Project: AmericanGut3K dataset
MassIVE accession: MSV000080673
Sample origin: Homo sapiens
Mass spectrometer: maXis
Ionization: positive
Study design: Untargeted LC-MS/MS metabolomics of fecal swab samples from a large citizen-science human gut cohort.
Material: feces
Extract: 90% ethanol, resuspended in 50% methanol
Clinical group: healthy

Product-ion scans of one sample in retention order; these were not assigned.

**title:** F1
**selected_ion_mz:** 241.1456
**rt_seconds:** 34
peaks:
87.0376[30], 121.1047[36], 124.0784[36], 129.0199[37], 141.1019[38],
150.0546[41], 150.0924[27], 152.9913[31], 155.0790[33], 178.1230[37],
179.0270[32], 180.0619[100], 190.0827[25], 194.0806[26], 205.1364[25],
207.1154[29], 222.0412[33], 222.0864[34], 223.1144[26], 223.1457[81],
224.1576[31], 235.9782[37]

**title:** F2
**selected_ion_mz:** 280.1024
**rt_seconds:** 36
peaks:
84.0408[15], 84.9590[14], 101.0615[8], 104.0529[8], 130.0481[18],
133.0326[28], 135.0251[7], 150.0570[100], 151.0526[10], 176.0676[8],
189.1011[7], 203.0886[9], 214.1493[9], 216.0740[7], 218.0625[8],
230.0647[7], 231.0960[8], 233.0682[9], 262.0803[8], 263.1270[10],
265.1433[9], 280.1031[13]

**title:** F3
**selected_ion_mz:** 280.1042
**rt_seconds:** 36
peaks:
86.0583[5], 104.0512[25], 116.9869[5], 133.0300[30], 134.0344[10],
148.1116[5], 150.0564[100], 151.0564[8], 166.0855[5], 168.0670[5],
170.0759[9], 173.0460[5], 191.0978[7], 198.0074[6], 216.0750[21],
232.9749[5], 250.0861[5], 261.1188[5], 262.0710[23], 263.0646[7],
263.0862[6], 278.1261[7]

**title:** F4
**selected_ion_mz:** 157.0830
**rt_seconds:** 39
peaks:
80.9429[7], 111.0410[6], 111.0760[6], 116.9745[6], 125.0019[12],
133.9760[5], 157.0837[100]

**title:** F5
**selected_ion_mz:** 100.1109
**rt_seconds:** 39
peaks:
83.0843[67], 97.0103[13], 100.1110[100]

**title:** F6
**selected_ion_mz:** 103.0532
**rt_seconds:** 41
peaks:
102.0908[6], 103.0531[100]

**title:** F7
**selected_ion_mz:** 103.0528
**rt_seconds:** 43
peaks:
78.0401[8], 84.9596[11], 103.0540[100]

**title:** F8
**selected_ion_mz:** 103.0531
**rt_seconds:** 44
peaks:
77.0374[8], 84.9583[5], 103.0530[100]

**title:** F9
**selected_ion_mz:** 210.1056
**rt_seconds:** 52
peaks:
77.0596[7], 87.0428[18], 89.0576[20], 102.9661[4], 103.0367[61],
103.0765[7], 107.0672[13], 110.0574[6], 121.0463[5], 133.0856[18],
163.0969[100], 165.0989[4], 191.0908[18], 195.1189[8], 210.1089[21]

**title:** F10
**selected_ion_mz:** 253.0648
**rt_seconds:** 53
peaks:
93.0648[7], 96.0786[5], 104.9879[7], 121.0645[10], 125.9158[7],
131.0814[5], 155.0796[10], 157.8761[5], 172.0783[6], 206.0813[7],
207.1214[9], 221.0590[5], 228.0234[12], 229.9257[9], 232.9263[7],
253.0665[100]

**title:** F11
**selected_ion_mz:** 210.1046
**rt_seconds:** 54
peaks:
77.0609[13], 87.0424[22], 89.0581[43], 103.0375[43], 103.0735[10],
104.0431[9], 107.0695[19], 151.0926[4], 163.0966[100], 164.0979[10],
186.0661[5], 192.1012[7], 195.1228[15], 210.1079[26]

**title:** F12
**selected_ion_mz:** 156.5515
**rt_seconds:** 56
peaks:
93.0309[28], 106.9967[49], 110.0692[37], 112.0799[56], 117.9293[61],
120.9637[67], 121.0272[49], 125.0027[100], 126.0415[35], 132.9589[53],
134.9840[74], 138.0551[53], 145.0376[51]
